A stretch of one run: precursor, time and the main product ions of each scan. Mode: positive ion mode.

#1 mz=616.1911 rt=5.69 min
# Ion m/z	height
90.9781	13
262.9239	5
415.9792	6
498.1509	4
528.1575	4
540.0163	7
543.1484	6
555.1626	8
556.1682	4
557.1622	100
558.0225	5
558.1670	28
559.1722	8
572.1564	13
614.1827	14

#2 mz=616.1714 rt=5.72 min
# Ion m/z	height
173.1289	2
250.0208	2
263.9553	2
266.9015	2
277.0728	2
288.9264	2
320.8955	2
325.0214	3
371.8516	2
384.8170	2
414.0238	2
506.9780	2
513.1332	2
522.8181	2
531.1441	2
541.8769	2
543.1309	3
549.2054	2
555.1549	4
555.2042	2
556.4189	2
557.1653	48
558.1625	19
559.1608	2
560.1776	2
572.1592	3
614.1656	5
614.1994	4
616.1761	100

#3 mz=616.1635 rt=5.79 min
# Ion m/z	height
80.9483	5
148.9469	5
285.1787	6
382.0958	5
410.9745	5
498.9785	6
500.1590	14
532.6015	4
540.0115	6
555.1632	9
556.2030	5
557.1660	100
557.2759	4
557.5808	4
558.0215	4
558.1650	47
559.1773	9
572.1727	8
614.1822	15

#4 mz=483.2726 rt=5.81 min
# Ion m/z	height
80.9477	10
123.0855	6
140.9651	7
158.9649	7
206.9736	5
232.9178	7
263.0234	13
281.7765	7
282.9016	6
298.8950	8
309.1998	7
321.8282	7
336.8841	7
355.0774	4
362.9175	6
365.0423	5
374.0566	5
400.0754	6
411.2150	7
419.2436	6
435.2646	6
437.2639	100
438.2672	12
439.2758	14
442.8670	6
455.2755	5
478.8312	8

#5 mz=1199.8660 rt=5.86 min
# Ion m/z	height
415.2825	100
416.2859	26
417.2895	4
433.2930	16
807.5747	20
808.5771	10

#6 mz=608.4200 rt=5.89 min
# Ion m/z	height
339.2667	5
357.2801	100
358.2834	27
403.2694	5
412.2709	5
431.2465	10
449.2583	27
450.2617	9
467.2674	15
468.2708	5

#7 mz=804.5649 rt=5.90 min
# Ion m/z	height
415.2826	100
416.2862	19
433.2925	16

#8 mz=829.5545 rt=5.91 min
# Ion m/z	height
415.2817	10
437.1950	25
437.2641	100
438.1949	6
438.2679	28
439.2715	8
829.5555	8

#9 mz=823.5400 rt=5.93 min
# Ion m/z	height
158.0623	6
184.0765	5
327.2250	5
340.2655	6
351.1393	7
357.2757	11
365.2115	5
395.2228	5
415.2809	7
416.2214	6
416.2863	11
422.2558	10
431.2536	48
433.2588	5
435.1841	8
435.2351	9
437.1934	16
437.2674	77
437.3159	6
438.2674	8
447.2345	8
449.2563	26
450.2615	7
455.2626	5
467.2665	16
582.3857	7
592.8940	7
593.1652	5
600.8818	5
611.3890	5
618.8941	8
627.3790	9
627.9052	6
628.3895	10
628.8992	5
823.5389	100

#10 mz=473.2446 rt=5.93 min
# Ion m/z	height
80.9481	16
83.0588	5
177.1360	5
200.0191	6
283.9953	6
335.1336	6
413.2403	12
415.2835	100
416.2894	22
431.2430	34
432.2574	6
433.2946	7
434.2878	10
437.2613	28
438.2707	6
449.2570	27
450.2596	6

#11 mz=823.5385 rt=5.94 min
# Ion m/z	height
142.1324	9
184.0755	5
357.2728	7
413.1531	5
415.2811	28
416.2976	8
431.2547	45
432.2501	13
432.9276	6
435.0662	5
437.1921	37
437.2653	99
437.3414	6
449.2571	68
450.2622	11
455.2657	11
467.2698	24
468.2892	10
574.3613	6
591.4063	7
596.5855	5
600.8806	5
601.1856	6
601.3997	6
608.4173	6
609.3895	7
609.8862	12
610.8723	10
622.8611	6
624.9597	6
627.3869	20
627.9113	10
628.4045	11
628.9152	6
725.3647	8
823.5421	100

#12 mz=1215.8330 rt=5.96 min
# Ion m/z	height
437.2638	22
823.5378	100
824.5407	51
825.5488	14
829.5569	46
830.5573	10

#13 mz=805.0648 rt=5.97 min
# Ion m/z	height
415.2824	100
416.2858	22
433.2931	17

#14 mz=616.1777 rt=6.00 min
# Ion m/z	height
159.0431	2
220.1170	3
221.1592	2
277.0773	3
341.2075	3
350.1703	2
357.2794	3
358.2783	3
380.2308	4
385.1172	2
410.1942	3
413.2421	2
415.2867	4
437.2610	3
449.2574	2
467.2580	2
495.4961	3
498.1434	3
507.2120	3
511.0935	2
526.1872	2
528.1305	2
533.1556	3
545.1561	2
555.1691	5
556.1672	2
557.1663	48
558.1651	16
559.0952	2
559.1692	3
560.1762	4
572.1682	7
597.9655	2
613.2566	3
614.1880	12
616.1770	100

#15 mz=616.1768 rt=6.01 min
# Ion m/z	height
128.9560	4
164.0674	3
222.9771	3
226.1103	2
277.8752	3
278.8936	2
351.9646	2
357.2692	2
357.2949	2
399.9013	2
400.8513	2
415.2816	3
430.3118	2
433.2911	2
437.2621	7
438.2814	4
471.2439	3
485.1457	2
495.2215	2
517.2056	2
543.1499	2
547.2300	2
555.1711	3
557.1674	42
558.1705	27
559.1705	8
571.1555	2
572.1242	3
572.1622	6
573.1469	3
574.1653	2
578.3184	2
587.1656	2
590.1495	2
614.1742	15
616.1765	100

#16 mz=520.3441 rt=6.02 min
# Ion m/z	height
80.9766	11
121.1015	11
121.9918	10
125.0007	12
135.0804	7
184.0723	38
194.9375	9
226.9511	8
230.1184	9
262.9260	10
299.0574	11
361.2388	11
395.2354	16
396.2423	7
413.2414	33
414.2406	18
431.2505	100
431.5133	10
432.1975	7
433.2715	13
434.0194	8
435.2443	11
437.2733	18
449.2506	41
450.2643	11
451.2442	8
453.2533	17
455.1937	7
464.2463	14
467.2037	7
467.2621	27
471.2415	7
473.2236	8
477.2561	30
489.2028	8
511.1984	8

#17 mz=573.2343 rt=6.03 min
# Ion m/z	height
90.9770	5
179.0347	5
235.1220	6
237.1080	6
333.8602	4
390.0522	5
390.9264	4
415.2823	11
416.2823	6
435.2961	4
437.1767	5
437.2053	5
437.2641	100
438.2674	20
438.3199	6
440.2747	5
449.2458	5
489.2431	5
503.2267	4
505.2534	30
511.1380	5
535.2461	7

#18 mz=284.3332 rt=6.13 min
# Ion m/z	height
80.9492	15
107.0752	7
115.0737	8
128.9528	8
145.0157	5
184.8836	9
284.3334	100

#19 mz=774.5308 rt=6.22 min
# Ion m/z	height
90.9801	13
136.0784	5
147.0030	4
158.9606	11
184.0730	5
200.9518	4
218.9243	4
226.9516	17
267.1553	6
273.1071	6
281.9904	7
294.9370	5
298.9950	4
304.9133	8
310.9371	6
332.9056	7
338.6860	7
362.9218	4
393.0519	5
402.9200	4
420.0098	6
432.9739	5
436.8991	5
437.1441	6
437.1935	100
438.1977	43
439.1931	7
440.2021	4
497.1860	5
501.2033	4
506.2628	4
525.8764	5
690.2990	5
701.3800	5
708.8537	5
724.1017	4

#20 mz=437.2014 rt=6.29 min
# Ion m/z	height
90.9752	7
97.0782	9
112.9558	9
116.9627	8
128.9553	7
140.9595	6
156.1407	7
158.9755	10
162.0973	11
166.9170	10
184.8919	13
208.9133	7
283.2560	10
284.2649	6
335.1481	7
340.3184	11
345.8184	7
372.8847	10
377.2538	8
391.2194	10
402.1924	9
437.1963	100

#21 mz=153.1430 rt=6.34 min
# Ion m/z	height
96.0806	15
110.0595	5
111.0780	5
133.0802	9
153.1405	100

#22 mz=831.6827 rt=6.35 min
# Ion m/z	height
80.9747	6
174.9554	7
184.0724	100
185.0727	5
209.1343	12
215.0688	6
216.9315	10
226.9585	25
300.8913	5
303.1931	7
335.0610	8
352.9112	13
353.0225	7
360.3261	6
363.8799	7
420.8906	10
421.8865	6
424.8499	7
425.1365	5
444.8211	6
460.3186	10
511.1021	5
512.8261	6
520.1645	5
547.1788	5
556.8794	5
559.8340	6
563.2092	5
583.0524	6
654.6184	5
658.0798	6
684.3036	6
699.1374	6
762.4161	8
775.0305	6
829.0499	14

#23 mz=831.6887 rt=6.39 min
# Ion m/z	height
90.9774	10
158.9633	10
184.0746	100
185.0773	10
186.0771	6
200.9530	7
216.9418	4
226.9528	22
242.9476	5
265.9299	4
276.9684	5
279.2879	4
283.0172	7
352.9146	10
386.9467	5
488.8870	6
654.6269	7
684.9888	6
708.7936	4

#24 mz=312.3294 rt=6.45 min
# Ion m/z	height
93.0703	7
100.0768	8
107.0885	8
175.0347	9
184.8453	9
214.0861	11
228.2365	9
238.1353	12
239.1847	11
312.3271	100

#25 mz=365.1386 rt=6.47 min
# Ion m/z	height
79.0542	8
90.9768	100
158.9616	32
184.8851	12
202.8985	5
212.9682	8
226.9525	9
252.8767	6
297.2365	4
304.1979	7
351.2871	7

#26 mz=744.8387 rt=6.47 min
# Ion m/z	height
95.0819	9
104.1072	10
124.9532	10
146.9834	12
174.9551	7
184.0767	10
200.9519	100
226.9554	15
227.9477	12
229.0404	10
254.9242	17
264.9249	11
270.9931	9
272.8658	8
294.9332	10
333.2499	8
336.9256	39
360.3220	8
362.9213	10
404.9145	8
406.1669	9
407.2186	8
408.0020	14
411.2003	12
423.2609	9
431.8361	12
474.9464	10
523.0912	8
540.8871	8
551.2713	11
553.1542	9
582.8238	17
632.1633	11
656.1639	8
678.1695	7
724.9038	9

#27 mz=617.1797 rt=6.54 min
# Ion m/z	height
476.0061	5
477.9922	4
498.1533	6
540.0060	12
555.1689	7
557.1649	100
558.0190	6
558.1675	47
559.1758	13
614.1781	14
615.1841	6
617.1777	74

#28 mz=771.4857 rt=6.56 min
# Ion m/z	height
109.0651	8
158.9658	26
174.9511	8
184.0719	24
186.9081	7
204.9235	9
226.9515	77
294.9418	8
301.2167	10
305.1294	7
311.2733	8
315.1951	8
327.1388	6
357.2760	7
361.0226	7
362.8406	7
362.9396	6
363.8378	8
378.9138	14
390.8835	11
404.9136	6
420.9141	6
430.8340	14
430.9210	16
437.1234	7
437.1963	94
438.1808	8
438.2057	14
488.8860	7
506.0381	8
514.8879	9
567.8916	8
631.1111	9
706.9573	6
707.0082	7
771.4917	100

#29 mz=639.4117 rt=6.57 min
# Ion m/z	height
125.1081	12
133.0618	8
158.9616	15
162.9084	7
174.9533	6
175.1489	8
199.1004	7
200.9518	27
202.9093	6
227.9513	10
232.9117	6
249.1087	6
249.1900	7
264.9236	7
270.2008	12
293.1155	13
299.1468	9
301.1392	17
306.2179	10
307.1062	7
310.9370	7
337.0462	6
362.8481	6
363.8479	6
378.9127	6
388.8051	8
401.8279	7
437.1788	7
437.2732	10
438.2102	8
589.1177	6
625.8663	7
636.4449	8
637.2758	16
637.3535	7
639.4097	100

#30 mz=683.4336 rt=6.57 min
# Ion m/z	height
117.0736	5
199.0978	5
200.9533	8
216.9385	7
243.1265	7
284.9139	5
291.2304	6
317.9744	8
326.9288	5
345.2310	5
352.9171	5
355.0708	5
356.2759	10
367.7951	5
377.1388	6
427.9135	6
477.2829	8
499.1599	7
521.1460	18
522.1457	14
523.4690	9
536.1681	6
549.1437	8
550.1717	7
578.8773	6
580.1435	8
594.1656	12
616.1840	5
624.1002	8
638.1359	9
645.1402	6
656.1646	33
656.2292	5
657.1755	26
681.4557	7
683.4335	100

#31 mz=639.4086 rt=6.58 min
# Ion m/z	height
146.9846	5
158.9613	5
183.0307	3
184.8904	11
197.0926	5
200.9530	11
215.9738	3
226.9573	10
233.0530	3
250.9536	5
251.1259	5
264.9641	5
289.1436	5
300.2226	4
301.1375	9
302.1442	4
317.2145	4
342.1692	5
350.8550	6
360.3287	4
377.2395	5
378.9173	3
406.9767	5
424.7599	4
430.8287	3
437.2698	4
441.0367	4
446.8912	5
455.1571	5
465.2734	4
530.3670	5
573.2361	4
576.1857	3
581.1511	3
597.1974	5
639.4134	100

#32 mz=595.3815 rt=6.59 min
# Ion m/z	height
85.1021	9
90.9782	6
158.9667	8
172.9798	6
184.8910	6
200.9499	12
213.0493	6
240.9655	6
242.1687	7
252.8816	12
253.8727	5
256.0826	7
264.9369	7
279.1112	5
291.0810	5
311.2993	6
311.9756	5
312.3229	5
313.3137	8
319.8760	8
320.8656	7
331.1581	5
337.1579	5
339.3467	4
341.2270	5
366.2142	5
409.0836	6
420.8540	5
454.9561	4
461.2420	7
501.1611	4
538.4238	4
582.2441	4
592.3702	5
592.4097	4
595.3813	100

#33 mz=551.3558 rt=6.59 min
# Ion m/z	height
171.0641	10
191.1854	6
211.1797	6
215.9772	8
225.8818	5
256.2685	4
269.2233	6
276.8364	8
284.8569	5
387.2267	6
412.0976	4
413.3328	6
419.2481	9
425.1884	6
437.2640	4
437.3079	9
438.2538	8
449.2412	6
465.2427	5
486.3019	10
530.5039	4
547.4360	5
551.3588	100

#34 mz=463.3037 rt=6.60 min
# Ion m/z	height
90.9763	9
119.0846	13
128.9601	16
129.0270	12
142.0608	8
142.1658	14
225.0408	7
281.1382	9
298.1045	7
337.1616	9
359.2950	6
365.1573	9
377.2004	10
420.4374	7
460.3266	8
461.2831	19
463.3023	100

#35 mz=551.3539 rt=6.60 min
# Ion m/z	height
139.0839	14
140.0674	14
158.9629	12
232.0918	10
270.1629	9
287.1554	8
298.3439	7
302.9119	9
311.2940	7
313.1829	11
339.1882	7
345.2392	10
348.0811	10
354.0739	6
377.1829	9
391.2834	8
413.3393	7
420.2885	5
433.2132	9
437.2617	19
481.2655	9
505.2557	8
514.3100	8
530.9616	8
531.4954	6
532.2788	8
548.3875	11
548.4232	6
548.4827	10
551.3568	100

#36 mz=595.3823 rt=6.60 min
# Ion m/z	height
90.9774	10
134.9815	8
158.9659	16
170.0524	11
184.8922	13
185.8846	5
191.0281	7
193.1243	7
200.9532	6
234.0146	9
252.8705	25
254.8831	7
311.2895	4
312.2919	4
313.3322	12
320.8598	13
346.7846	6
347.7881	6
360.0824	9
362.9866	6
378.8656	6
388.8504	5
409.0905	8
447.9139	6
501.1302	6
524.3163	6
525.2798	6
551.2135	7
570.8005	6
591.4238	5
592.4047	5
593.4204	6
595.3858	100

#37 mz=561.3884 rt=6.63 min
# Ion m/z	height
158.9668	76
200.9476	67
219.0984	40
221.0790	60
223.1320	45
226.9632	89
228.2270	42
251.1658	85
252.8760	100
294.8669	62
309.0583	87
320.8146	67
348.3017	62
389.2601	36
427.3193	60
429.3018	51
502.3268	64
543.5112	51

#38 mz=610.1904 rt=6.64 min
# Ion m/z	height
90.9785	8
139.0736	6
191.1073	4
200.9527	100
216.9221	5
221.0876	4
226.0469	6
226.9525	10
273.1440	6
278.1846	6
285.0073	8
301.0514	4
320.8650	4
330.3022	5
336.9306	12
356.0687	7
357.0731	5
393.2224	5
409.0215	4
419.9967	5
455.3285	5
471.3120	6
556.1772	4
557.1771	5

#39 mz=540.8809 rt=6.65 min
# Ion m/z	height
121.1012	4
158.9680	6
175.0105	5
184.8925	9
192.1355	4
200.9519	100
225.0383	4
257.2601	6
283.2591	5
284.2991	10
287.0713	5
311.2939	13
538.2606	6

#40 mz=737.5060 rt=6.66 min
# Ion m/z	height
86.0975	17
88.1053	9
150.0948	6
158.9706	9
163.1422	6
184.0724	100
185.0742	9
200.9524	31
226.9622	14
264.9221	6
326.9377	10
348.9070	7
353.9179	8
354.8385	7
368.8997	12
379.2399	7
392.8694	7
397.1426	8
437.1958	18
466.7273	6
469.3682	12
509.2022	7
521.1479	6
522.1476	8
552.9727	7
631.3998	8
656.1661	16
671.1299	11
673.5038	14
674.5048	8
692.5385	8
699.0950	6
715.5095	7
717.0004	9
735.4496	10
737.4961	18

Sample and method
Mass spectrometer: maXis
Sample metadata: method: polar C18 reverse phase, positive ESI, maXis Q-ToF; run type: medium control; extract: methanol; medium: reinforced clostridial medium with bile salts; time: 72 h anaerobic incubation; strain: Gardnerella vaginalis UPII 315_A
Study: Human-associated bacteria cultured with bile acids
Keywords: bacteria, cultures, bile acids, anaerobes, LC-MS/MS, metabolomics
